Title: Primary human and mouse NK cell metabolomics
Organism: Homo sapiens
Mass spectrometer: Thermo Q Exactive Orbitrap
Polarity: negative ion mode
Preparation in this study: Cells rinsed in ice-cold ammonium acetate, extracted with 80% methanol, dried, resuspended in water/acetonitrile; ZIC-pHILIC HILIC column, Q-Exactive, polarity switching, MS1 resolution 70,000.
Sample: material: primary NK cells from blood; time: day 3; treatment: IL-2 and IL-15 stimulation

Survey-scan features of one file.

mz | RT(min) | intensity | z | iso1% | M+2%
159.892 | 23.39 | 2.4e4 | - | - | -
150.000 | 23.39 | 2.1e4 | - | - | -
242.871 | 23.39 | 1.8e4 | - | - | -
510.873 | 23.39 | 1.7e4 | - | - | -
125.899 | 23.39 | 1.7e4 | - | - | -
350.858 | 23.39 | 1.6e4 | - | - | -
236.869 | 23.39 | 1.6e4 | - | - | -
164.894 | 23.39 | 1.5e4 | - | - | -
141.936 | 23.39 | 1.4e4 | - | - | -
78.965 | 23.39 | 1.4e4 | - | - | -
162.892 | 23.45 | 3.6e4 | - | - | -
77.968 | 23.45 | 1.8e4 | - | - | -
161.892 | 23.45 | 1.6e4 | - | - | -
380.860 | 23.45 | 1.2e4 | - | - | -
318.846 | 23.45 | 8.8e3 | - | - | -
125.023 | 23.45 | 7.1e3 | - | - | -
160.891 | 23.50 | 2.6e4 | - | - | -
158.891 | 23.50 | 1.6e4 | - | - | -
272.906 | 23.50 | 1.1e4 | - | - | -
274.903 | 23.50 | 1.0e4 | - | - | -
132.928 | 23.50 | 8.6e3 | - | - | -
195.112 | 23.56 | 9.0e3 | - | - | -
141.001 | 23.56 | 7.8e3 | - | - | -
230.985 | 23.56 | 7.2e3 | - | - | -
275.934 | 23.56 | 6.6e3 | - | - | -
156.893 | 23.62 | 2.2e4 | - | - | -
335.900 | 23.62 | 7.8e3 | - | - | -
343.896 | 23.62 | 7.3e3 | - | - | -
259.919 | 23.67 | 2.0e4 | - | - | -
167.052 | 23.67 | 1.8e4 | - | - | -
193.049 | 23.67 | 7.8e3 | - | - | -
264.159 | 23.67 | 7.0e3 | - | - | -
336.897 | 23.73 | 3.1e4 | 1 | 27 | -
373.979 | 23.73 | 6.6e3 | - | - | -
403.028 | 23.79 | 2.7e4 | - | - | -
440.870 | 23.79 | 1.0e4 | - | - | -
140.009 | 23.79 | 6.0e3 | - | - | -
306.971 | 23.84 | 3.4e4 | - | - | -
385.017 | 23.84 | 1.6e4 | - | - | -
387.017 | 23.90 | 1.2e4 | - | - | -
137.059 | 23.90 | 6.8e3 | - | - | -
258.920 | 23.95 | 1.2e5 | - | - | -
308.971 | 23.95 | 2.6e4 | - | - | -
124.006 | 23.95 | 8.1e3 | - | - | -
187.132 | 23.95 | 7.0e3 | - | - | -
405.028 | 24.01 | 1.7e4 | - | - | -
108.020 | 24.01 | 1.5e4 | - | - | -
380.903 | 24.01 | 1.4e4 | - | - | -
125.898 | 24.01 | 1.1e4 | - | - | -
163.986 | 24.07 | 9.5e3 | - | - | -
227.164 | 24.07 | 8.3e3 | - | - | -
214.143 | 24.07 | 7.0e3 | - | - | -
356.169 | 24.13 | 8.2e3 | - | - | -
132.866 | 24.13 | 5.9e3 | - | - | -
310.128 | 24.13 | 5.9e3 | - | - | -
302.926 | 24.19 | 1.6e4 | - | - | -
260.917 | 24.19 | 1.2e4 | - | - | -
173.117 | 24.19 | 1.0e4 | - | - | -
281.901 | 24.19 | 9.3e3 | - | - | -
137.023 | 24.19 | 9.1e3 | - | - | -
167.106 | 24.19 | 6.0e3 | - | - | -
257.923 | 24.24 | 3.0e4 | - | - | -
301.930 | 24.24 | 9.0e3 | - | - | -
382.204 | 24.24 | 8.5e3 | - | - | -
314.138 | 24.24 | 7.6e3 | - | - | -
74.023 | 24.24 | 6.7e3 | - | - | -
131.034 | 24.30 | 1.0e4 | - | - | -
379.907 | 24.30 | 8.1e3 | - | - | -
276.930 | 24.36 | 2.3e4 | - | - | -
299.912 | 24.36 | 8.2e3 | - | - | -
199.005 | 24.36 | 7.0e3 | - | - | -
242.960 | 24.41 | 1.5e4 | - | - | -
402.885 | 24.41 | 1.0e4 | - | - | -
247.136 | 24.41 | 9.3e3 | - | - | -
241.963 | 24.41 | 7.6e3 | - | - | -
146.034 | 24.41 | 7.0e3 | - | - | -
287.221 | 24.41 | 6.5e3 | - | - | -
211.132 | 24.47 | 7.2e3 | - | - | -
293.149 | 24.53 | 6.6e3 | - | - | -
277.182 | 24.53 | 6.3e3 | - | - | -
264.942 | 24.58 | 9.9e3 | - | - | -
94.982 | 24.58 | 6.7e3 | - | - | -
255.038 | 24.58 | 6.3e3 | - | - | -
167.052 | 24.64 | 1.9e4 | - | - | -
135.055 | 24.64 | 7.4e3 | - | - | -
182.987 | 24.64 | 7.0e3 | - | - | -
171.010 | 24.64 | 6.2e3 | - | - | -
316.138 | 24.64 | 5.8e3 | - | - | -
145.050 | 24.70 | 1.6e4 | - | - | -
177.076 | 24.70 | 7.6e3 | - | - | -
96.055 | 24.70 | 7.1e3 | - | - | -
152.045 | 24.70 | 6.3e3 | - | - | -
344.148 | 24.70 | 5.6e3 | - | - | -
125.898 | 24.75 | 9.9e3 | - | - | -
324.908 | 24.75 | 9.8e3 | - | - | -
140.034 | 24.75 | 7.2e3 | - | - | -
109.003 | 24.81 | 2.4e4 | - | - | -
267.142 | 24.86 | 7.0e3 | - | - | -
108.020 | 24.92 | 1.4e4 | - | - | -
137.023 | 24.92 | 7.4e3 | - | - | -
195.112 | 24.92 | 6.9e3 | - | - | -
139.038 | 24.92 | 6.9e3 | - | - | -
223.132 | 24.92 | 6.4e3 | - | - | -
192.910 | 24.92 | 6.3e3 | - | - | -
234.157 | 24.92 | 5.8e3 | - | - | -
211.060 | 24.92 | 5.7e3 | - | - | -
164.982 | 24.97 | 2.0e4 | - | - | -
145.050 | 24.97 | 1.4e4 | - | - | -
155.089 | 24.97 | 8.4e3 | - | - | -
503.204 | 24.97 | 5.4e3 | - | - | -
207.049 | 24.97 | 5.0e3 | - | - | -
74.023 | 25.03 | 5.8e3 | - | - | -
264.159 | 25.09 | 7.6e3 | - | - | -
251.164 | 25.09 | 7.4e3 | - | - | -
242.917 | 25.09 | 5.5e3 | - | - | -
197.153 | 25.09 | 5.1e3 | - | - | -
172.991 | 25.14 | 6.1e3 | - | - | -
239.091 | 25.20 | 7.5e3 | - | - | -
321.893 | 25.20 | 6.9e3 | - | - | -
97.064 | 25.20 | 6.7e3 | - | - | -
241.107 | 25.20 | 6.4e3 | - | - | -
167.106 | 25.20 | 5.4e3 | - | - | -
167.052 | 25.26 | 2.0e4 | - | - | -
193.085 | 25.26 | 6.6e3 | - | - | -
128.070 | 25.31 | 7.5e3 | - | - | -
373.979 | 25.31 | 6.8e3 | - | - | -
199.005 | 25.37 | 6.5e3 | - | - | -
212.091 | 25.42 | 7.0e3 | - | - | -
160.050 | 25.42 | 6.5e3 | - | - | -
286.924 | 25.42 | 6.0e3 | - | - | -
293.149 | 25.47 | 7.1e3 | - | - | -
237.075 | 25.47 | 6.9e3 | - | - | -
119.023 | 25.47 | 6.0e3 | - | - | -
224.081 | 25.53 | 7.1e3 | - | - | -
298.128 | 25.53 | 6.8e3 | - | - | -
167.052 | 25.59 | 2.1e4 | - | - | -
125.899 | 25.59 | 8.1e3 | - | - | -
152.045 | 25.59 | 6.8e3 | - | - | -
150.000 | 25.59 | 6.3e3 | - | - | -
133.039 | 25.64 | 7.7e3 | - | - | -
123.018 | 25.64 | 5.4e3 | - | - | -
183.065 | 25.70 | 6.3e3 | - | - | -
131.035 | 25.75 | 8.3e3 | - | - | -
329.157 | 25.81 | 6.4e3 | - | - | -
420.852 | 25.81 | 6.3e3 | - | - | -
74.023 | 25.81 | 5.9e3 | - | - | -
316.138 | 25.86 | 6.5e3 | - | - | -
211.132 | 25.86 | 6.3e3 | - | - | -
115.050 | 25.86 | 5.7e3 | - | - | -
172.141 | 25.92 | 6.9e3 | - | - | -
192.910 | 25.92 | 5.4e3 | - | - | -
146.034 | 25.97 | 7.3e3 | - | - | -
513.969 | 25.97 | 6.7e3 | - | - | -
207.101 | 26.03 | 5.8e3 | - | - | -
167.052 | 26.20 | 2.1e4 | - | - | -
224.081 | 26.20 | 6.5e3 | - | - | -
242.102 | 26.31 | 7.2e3 | - | - | -
145.050 | 26.42 | 1.4e4 | - | - | -
311.112 | 26.42 | 6.4e3 | - | - | -
167.052 | 26.47 | 2.0e4 | - | - | -
158.891 | 26.58 | 7.6e3 | - | - | -
166.045 | 26.64 | 2.9e4 | - | - | -
140.034 | 26.64 | 5.6e3 | - | - | -
135.049 | 26.69 | 5.9e3 | - | - | -
420.852 | 26.80 | 6.2e3 | - | - | -
242.917 | 26.86 | 5.6e3 | - | - | -
144.966 | 26.92 | 5.8e3 | - | - | -
259.931 | 26.92 | 5.1e3 | - | - | -
102.018 | 27.02 | 5.6e3 | - | - | -
356.169 | 27.02 | 5.5e3 | - | - | -
167.052 | 27.08 | 2.2e4 | - | - | -
309.297 | 27.08 | 5.8e3 | - | - | -
131.035 | 27.13 | 7.5e3 | - | - | -
146.034 | 27.13 | 6.2e3 | - | - | -
108.055 | 27.13 | 6.1e3 | - | - | -
141.001 | 27.13 | 5.8e3 | - | - | -
182.987 | 27.19 | 8.4e3 | - | - | -
338.341 | 27.19 | 6.5e3 | - | - | -
153.029 | 27.19 | 5.9e3 | - | - | -
150.000 | 27.30 | 5.0e3 | - | - | -
167.052 | 27.35 | 2.4e4 | - | - | -
191.078 | 27.35 | 5.8e3 | - | - | -
513.969 | 27.41 | 5.2e3 | - | - | -
145.982 | 27.58 | 6.0e3 | - | - | -
166.046 | 27.69 | 3.2e4 | - | - | -
310.310 | 27.69 | 5.1e3 | - | - | -
158.891 | 27.74 | 5.9e3 | - | - | -
202.071 | 27.74 | 5.3e3 | - | - | -
